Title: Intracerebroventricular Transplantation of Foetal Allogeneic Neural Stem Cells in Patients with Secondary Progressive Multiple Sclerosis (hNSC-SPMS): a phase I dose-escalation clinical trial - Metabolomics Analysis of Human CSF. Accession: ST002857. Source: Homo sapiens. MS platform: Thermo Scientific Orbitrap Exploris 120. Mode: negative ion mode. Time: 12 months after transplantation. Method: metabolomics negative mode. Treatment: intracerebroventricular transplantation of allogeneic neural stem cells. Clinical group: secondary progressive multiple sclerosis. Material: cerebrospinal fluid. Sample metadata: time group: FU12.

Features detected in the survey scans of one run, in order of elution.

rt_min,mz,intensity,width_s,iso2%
2.47,215.0329,8.5e4,2,-
2.48,316.0567,5.1e5,1,-
2.48,659.0272,4.5e5,1,34
2.48,523.1164,4.2e5,1,-
2.48,785.0536,3.2e5,1,69
2.48,776.2029,1.8e5,1,-
2.48,373.0996,1.1e5,4,-
2.48,95.9523,1.0e5,4,-
2.48,944.1849,8.9e4,4,-
2.48,590.3387,8.6e4,4,-
2.48,477.1289,7.9e4,1,-
2.48,403.2702,7.6e4,3,-
2.48,515.2818,7.2e4,2,-
2.48,427.0673,7.8e5,2,-
2.48,450.0929,7.5e5,2,17
2.48,375.0246,4.3e5,2,24
2.48,371.0659,3.3e5,4,19
2.48,317.0547,2.9e5,2,-
2.48,331.2127,2.6e5,1,-
2.48,775.2020,2.1e5,2,-
2.48,301.0410,2.1e5,2,-
2.48,221.8005,1.0e5,6,-
2.48,281.2486,1.0e5,5,-
2.48,361.2781,9.7e4,3,-
2.48,171.1391,9.3e4,6,-
2.48,612.3861,8.9e4,2,-
2.48,379.2450,7.1e4,2,-
2.48,404.2928,7.0e4,5,-
2.49,357.0682,3.0e5,2,-
2.49,463.1130,2.6e5,1,-
2.49,317.1971,2.3e5,2,-
2.49,303.1813,2.0e5,1,-
2.49,471.2639,1.4e5,4,-
2.49,379.0502,1.3e5,1,-
2.49,539.3262,9.5e4,5,-
2.49,171.8317,8.7e4,5,-
2.49,693.3020,8.6e4,1,-
2.49,179.0350,7.5e4,6,-
2.49,677.4490,7.4e4,5,-
2.49,68.9958,3.7e5,24,-
2.49,226.0073,3.2e5,3,-
2.49,306.1967,1.9e5,5,-
2.49,227.0044,1.9e5,3,-
2.49,418.3442,1.6e5,9,-
2.49,169.8337,1.6e5,7,-
2.49,430.1030,1.5e5,2,-
2.49,277.1843,1.0e5,6,-
2.49,405.3043,9.7e4,6,-
2.49,563.2486,9.4e4,4,-
2.49,135.8948,8.8e4,6,-
2.49,224.8035,8.6e4,6,-
2.49,173.0455,7.1e4,4,-
2.49,946.1814,6.7e4,2,-
2.50,367.2618,1.4e6,6,-
2.50,366.2686,7.7e5,6,-
2.50,445.0847,6.2e5,2,-
2.50,579.1249,4.6e5,2,-
2.50,351.2028,4.4e5,6,-
2.50,271.2278,4.3e5,1,-
2.50,248.0799,4.0e5,20,-
2.50,672.1492,2.6e5,2,22
2.50,451.0572,2.3e5,2,-
2.50,269.2122,2.1e5,2,-
2.50,613.0755,2.0e5,1,-
2.50,216.8538,2.0e5,9,-
2.50,649.0526,1.7e5,1,-
2.50,585.5284,1.6e5,6,-
2.50,391.2889,1.2e5,6,-
2.50,669.2986,1.2e5,6,-
2.50,174.8871,1.1e5,4,-
2.50,372.2940,1.1e5,4,-
2.50,223.7983,9.6e4,6,-
2.50,747.1167,8.6e4,2,-
2.50,701.5395,8.4e4,4,-
2.50,168.9894,7.6e4,4,-
2.50,521.2192,6.9e4,2,-
2.50,357.0138,1.0e6,2,15
2.50,510.0596,5.7e5,2,-
2.50,327.0942,4.4e5,1,-
2.50,487.0340,3.5e5,2,-
2.50,669.1206,3.2e5,3,40
2.50,289.1656,2.7e5,1,-
2.50,589.3359,1.7e5,5,-
2.50,535.4022,1.5e5,3,-
2.50,512.0566,1.5e5,1,-
2.50,897.1537,1.2e5,6,-
2.50,872.1647,9.4e4,2,-
2.50,277.0333,9.0e4,6,-
2.50,227.0149,7.8e4,4,-
2.50,223.0823,7.7e4,5,-
2.50,485.2710,7.3e4,4,-
2.50,135.9451,7.3e4,2,-
2.50,523.0621,1.1e6,1,-
2.50,559.0387,8.4e5,1,66
2.50,493.0695,5.7e5,2,-
2.50,417.3406,5.4e5,6,-
2.50,343.1710,4.4e5,6,-
2.50,723.1077,2.5e5,1,74
2.50,367.2155,2.4e5,6,-
2.50,586.0577,2.3e5,2,-
2.50,707.0943,1.4e5,2,-
2.50,563.0330,1.2e5,1,-
2.50,750.1267,7.6e4,1,-
2.50,110.9758,7.5e4,4,-
2.50,711.0531,7.2e4,1,-
2.50,956.1514,6.9e4,4,-
2.51,341.1740,1.2e6,6,-
2.51,123.9021,6.6e5,24,-
2.51,259.1191,3.5e5,1,-
2.51,368.2656,3.2e5,6,-
2.51,277.1297,3.0e5,1,-
2.51,525.2013,2.4e5,5,-
2.51,275.0364,2.2e5,6,-
2.51,512.3620,2.2e5,6,-
2.51,705.0974,1.9e5,2,-
2.51,673.0793,1.2e5,1,-
2.51,513.0875,1.1e5,1,-
2.51,158.8709,9.7e4,6,-
2.51,709.0558,8.1e4,4,-
2.51,263.2016,8.7e5,1,-
2.51,555.4815,8.0e5,1,-
2.51,597.0810,5.9e5,2,27
2.51,633.0576,3.9e5,1,67
2.51,573.0909,3.3e5,2,57
2.51,221.1215,3.0e5,7,-
2.51,392.3094,3.0e5,6,-
2.51,307.1890,2.8e5,1,-
2.51,593.4971,2.5e5,1,-
2.51,633.4585,2.4e5,1,-
2.51,299.2017,2.2e5,1,-
2.51,341.2697,1.9e5,1,-
2.51,600.1098,1.5e5,1,-
2.51,706.0978,1.4e5,2,-
2.51,699.5782,1.4e5,1,-
2.51,629.4971,1.2e5,2,-
2.51,146.9660,1.2e5,4,-
2.51,156.9124,1.2e5,5,-
2.51,933.1290,1.2e5,4,-
2.51,142.0203,1.1e5,5,-
2.51,601.1095,9.6e4,2,-
2.51,157.0871,8.6e4,5,-
2.51,71.0139,7.4e4,6,-
2.52,677.5495,1.5e5,7,34
2.52,161.0456,1.5e5,7,-
2.52,171.1027,1.2e5,4,-
2.53,149.0096,9.4e5,2,-
2.53,588.3417,1.7e5,7,-
2.53,329.2883,1.4e5,6,-
2.53,614.3583,1.4e5,7,-
2.53,149.0608,1.4e5,5,-
2.53,393.2959,8.1e4,4,-
2.53,419.1516,7.3e4,3,-
2.53,347.2438,9.0e5,1,-
2.53,261.1344,1.8e5,2,-
2.53,157.1234,1.3e5,7,-
2.53,597.0983,8.0e4,2,-
2.53,466.3105,7.1e4,2,-
2.54,659.0813,1.1e6,1,35
2.54,575.0702,9.0e5,1,66
2.54,662.0559,8.1e5,2,33
2.54,557.0596,8.0e5,1,60
2.54,567.0882,5.5e5,1,-
2.54,602.0891,4.0e5,1,-
2.54,509.0103,2.8e5,1,-
2.54,716.9961,2.5e5,1,-
2.54,393.1044,7.1e4,4,-
2.54,213.1860,1.0e6,1,-
2.54,543.4815,3.5e5,1,-
2.54,295.1891,1.2e5,1,-
2.55,595.1017,2.1e5,2,-
2.55,66.0098,1.4e5,2,-
2.55,215.0328,7.7e4,3,-
2.55,649.0889,1.2e6,1,-
2.55,114.9345,8.8e5,1,-
2.55,510.0597,8.3e5,1,-
2.55,487.0339,5.4e5,1,-
2.55,525.0585,5.4e5,1,-
2.55,659.0271,5.3e5,2,31
2.55,226.0072,4.1e5,1,-
2.55,785.0539,3.6e5,1,55
2.55,652.0864,3.1e5,1,-
2.55,676.1077,3.1e5,1,-
2.55,227.0044,2.7e5,1,-
2.55,451.0573,2.0e5,1,-
2.55,509.0279,1.3e5,1,-
2.55,462.1162,1.2e5,2,-
2.55,261.9846,8.5e4,6,-
2.55,723.1077,1.9e5,1,-
2.55,490.0700,1.2e5,1,-
2.55,898.1824,1.2e5,1,-
2.55,897.1851,1.0e5,1,-
2.56,136.8632,5.3e5,6,-
2.56,671.0448,4.1e5,1,-
2.56,377.0036,3.4e5,1,-
2.56,553.1091,9.2e5,1,-
2.56,126.9646,8.4e5,43,-
2.56,726.0874,8.3e5,1,-
2.56,74.9900,5.1e5,2,-
2.56,275.0542,4.4e5,3,-
2.56,593.3732,4.0e5,9,-
2.56,535.0984,3.4e5,1,-
2.57,241.0392,1.3e6,2,-
2.57,118.9269,1.1e6,6,-
2.57,725.0872,1.1e6,1,-
2.57,226.0616,1.0e6,1,-
2.57,727.0842,8.0e5,1,-
2.57,227.0218,7.6e5,1,-
2.57,285.0652,7.2e5,1,-
2.57,300.0259,6.7e5,1,-
2.57,321.0628,5.2e5,2,-
2.57,74.9908,5.0e5,2,-
2.57,359.0475,4.8e5,2,-
2.57,211.0464,4.2e5,2,-
2.57,929.1327,4.1e5,7,-
2.57,242.0382,3.5e5,1,-
2.57,301.0234,3.5e5,2,-
2.57,119.9470,2.9e5,2,-
2.57,433.0663,2.8e5,1,-
2.57,559.0148,2.4e5,1,-
2.57,103.0401,2.3e5,3,-
2.57,673.0973,2.3e5,3,-
2.57,118.9183,2.1e5,5,-
2.57,147.9589,1.7e5,5,-
2.57,95.9514,1.7e5,2,-
2.57,150.0091,9.2e5,1,-
2.57,91.0211,8.0e5,2,-
2.57,804.1069,4.3e5,5,-
2.57,701.5940,4.1e5,3,-
2.57,159.9393,3.9e5,2,-
2.57,375.0422,3.1e5,2,-
2.57,449.2944,2.1e5,3,-
2.57,99.9258,2.0e5,3,-
2.58,871.1638,7.9e5,3,56
2.58,870.1662,6.9e5,3,-
2.58,299.0987,5.1e5,2,-
2.58,931.1305,4.7e5,4,-
2.58,374.0452,4.3e5,2,-
2.58,519.3907,3.9e5,3,-
2.58,87.0088,2.4e5,5,-
2.58,646.1310,2.3e5,3,-
2.58,163.0398,2.3e5,2,-
2.58,676.1079,8.5e5,1,-
2.58,543.4812,6.6e5,1,-
2.58,587.3392,6.1e5,2,-
2.58,297.2436,5.4e5,2,-
2.58,519.1036,3.7e5,3,-
2.58,896.1851,3.7e5,2,-
2.58,930.1329,3.5e5,4,-
2.58,433.0121,2.8e5,1,-
2.58,617.4821,2.1e5,1,-
2.59,893.1559,1.3e6,5,61
2.59,255.2330,8.4e5,7,-
2.59,595.1018,7.8e5,1,27
2.59,803.1063,6.8e5,5,-
2.59,283.2643,4.6e5,9,-
2.59,945.1829,3.2e5,1,-
2.59,805.1051,3.1e5,6,-
2.59,248.5818,2.9e5,1,-
2.59,467.2323,2.9e5,1,-
2.59,536.3808,2.6e5,3,-
2.59,898.1835,2.3e5,1,-
2.59,943.1850,2.2e5,2,-
2.59,461.3486,1.3e5,1,-
2.59,789.1446,5.7e5,5,48
2.59,136.8917,3.1e5,12,-
2.59,425.0709,2.6e5,6,-
2.59,172.9579,2.4e5,1,-
2.59,368.2654,2.3e5,2,-
2.59,367.2153,2.2e5,1,-
2.59,957.1507,1.8e5,1,-
2.59,721.1466,1.8e5,5,-
2.59,956.1515,1.5e5,3,-
2.59,933.1299,1.8e5,2,-
2.59,66.0098,1.4e5,2,-
2.59,535.4130,1.2e5,4,-
2.59,898.1538,1.0e5,3,-
2.59,168.9894,8.4e4,7,-
2.60,424.0736,1.4e5,5,-
2.60,135.9451,7.2e4,2,-
2.60,445.0847,1.2e6,1,22
2.60,513.0877,6.5e5,1,53
2.60,387.0608,4.2e5,1,-
2.60,537.1322,4.1e5,1,-
2.60,862.0753,3.0e5,3,-
2.60,477.1111,1.9e5,1,-
2.60,540.1067,1.3e5,1,-
2.60,864.0734,1.1e5,4,-
2.60,722.1474,1.0e5,2,-
2.60,307.1945,9.6e4,3,-
2.60,711.0524,8.7e4,2,-
2.60,811.1314,8.5e4,4,-
2.60,613.1300,7.1e4,3,-
2.61,655.4214,5.0e5,1,-
2.61,861.0747,3.3e5,5,-
2.61,785.0539,2.1e5,2,78
2.61,659.0271,2.0e5,1,-
2.61,691.3986,1.9e5,1,-
2.61,93.0206,1.5e5,1,-
2.61,357.0502,8.9e4,1,-
2.61,282.9951,7.0e4,2,-
2.61,647.1098,1.1e6,1,65
2.61,372.0647,9.0e5,1,-
2.61,373.0626,7.4e5,1,-
2.61,389.0765,6.2e5,1,22
2.61,574.0912,4.3e5,3,-
2.61,600.1098,3.3e5,2,-
2.61,674.1284,3.2e5,2,-
2.61,167.0201,3.1e5,1,-
2.61,576.0880,2.5e5,2,-
2.61,618.1016,1.8e5,2,-
2.61,277.2173,1.8e5,1,-
2.61,723.1077,1.3e5,1,-
2.61,934.1292,6.8e4,2,-
2.62,786.1440,1.0e5,2,-
2.62,171.8317,7.7e4,3,-
2.62,377.2989,7.3e4,4,-
2.62,535.0985,1.1e5,2,-
2.62,671.0447,1.1e5,2,-
2.62,318.9800,1.0e5,2,-
2.63,725.0872,1.3e6,1,80
2.63,616.1048,7.3e5,2,-
2.63,391.0195,6.5e5,2,14
2.63,449.0435,5.6e5,2,26
2.63,676.1081,4.4e5,2,41
2.63,595.1019,4.0e5,2,-
2.63,553.1093,3.5e5,2,21
2.63,593.0795,3.1e5,2,-
2.63,653.0853,2.9e5,2,-
2.63,752.1061,2.5e5,1,-
2.63,327.2330,2.2e5,1,-
2.63,433.0121,2.1e5,2,-
2.63,467.1234,1.9e5,2,-
2.63,377.0036,1.6e5,2,-
2.63,525.0773,1.3e5,2,-
2.63,509.0646,1.2e5,1,-
2.63,582.1048,1.2e5,1,-
2.63,451.0229,1.1e5,1,-
2.63,277.1843,1.0e5,11,-
2.63,731.0480,9.1e4,1,-
2.63,671.2679,4.3e5,1,36
2.63,649.0528,3.5e5,2,53
2.63,613.0756,3.4e5,2,23
2.63,753.2266,2.1e5,1,-
2.63,681.2966,2.0e5,1,-
2.63,698.2863,1.6e5,1,-
2.63,509.0100,9.3e4,2,-
2.63,709.0560,8.6e4,1,-
2.64,575.0877,7.1e5,3,-
2.64,357.0138,5.7e5,1,19
2.64,537.1142,1.9e5,1,-
2.64,93.0206,1.9e5,3,-
2.64,577.0853,1.2e5,2,-
2.64,573.0909,1.2e6,3,-
2.64,391.3149,8.1e5,11,-
2.64,569.4971,2.9e5,1,-
2.64,321.2048,1.9e5,1,-
2.64,602.1076,1.0e5,2,-
2.64,126.9359,7.5e4,4,-
2.64,426.1877,7.2e4,2,-
2.64,520.3933,6.7e4,2,-
2.64,657.1384,1.7e5,1,-
2.64,611.1325,1.5e5,1,-
2.64,819.1368,1.2e5,1,-
2.64,135.8948,1.1e5,2,-
2.64,341.1966,7.3e4,8,-
2.64,634.0578,7.0e4,2,-
2.65,391.3060,1.1e6,11,-
2.65,674.1285,7.1e5,1,31
2.65,298.0463,6.1e5,1,-
2.65,65.0145,5.3e5,2,-
2.65,315.0578,4.3e5,2,-
2.65,225.0077,1.7e5,3,-
2.65,387.2753,1.0e5,2,-
2.65,316.0573,9.4e4,1,-
2.65,110.9758,7.9e4,4,-
2.65,809.0436,6.9e4,3,-
2.65,367.2618,1.0e6,11,-
2.65,537.1321,1.0e6,1,15
2.65,136.8632,4.8e5,2,-
2.65,161.0455,2.1e5,12,-
2.65,657.0481,9.5e4,2,-
2.65,174.8872,8.7e4,5,-
2.66,725.0872,1.2e6,1,-
2.66,727.0845,8.3e5,2,34
2.66,375.2753,7.1e5,1,-
2.66,752.1062,2.8e5,2,-
2.66,351.2307,1.9e5,1,-
2.66,597.0810,1.9e5,5,-
2.66,669.1206,9.8e4,4,-
2.66,571.1116,9.6e4,10,-
2.66,158.8710,7.5e4,6,-
2.66,513.0877,6.1e5,1,40
2.66,477.1110,3.3e5,1,-
2.66,463.3277,1.8e5,1,-
2.66,447.0812,1.5e5,1,-
2.66,377.2903,1.2e5,8,-
2.66,540.1068,1.1e5,1,-
2.66,138.8602,1.1e5,11,-
2.66,392.3172,1.1e5,10,-
2.66,612.3860,7.1e4,4,-
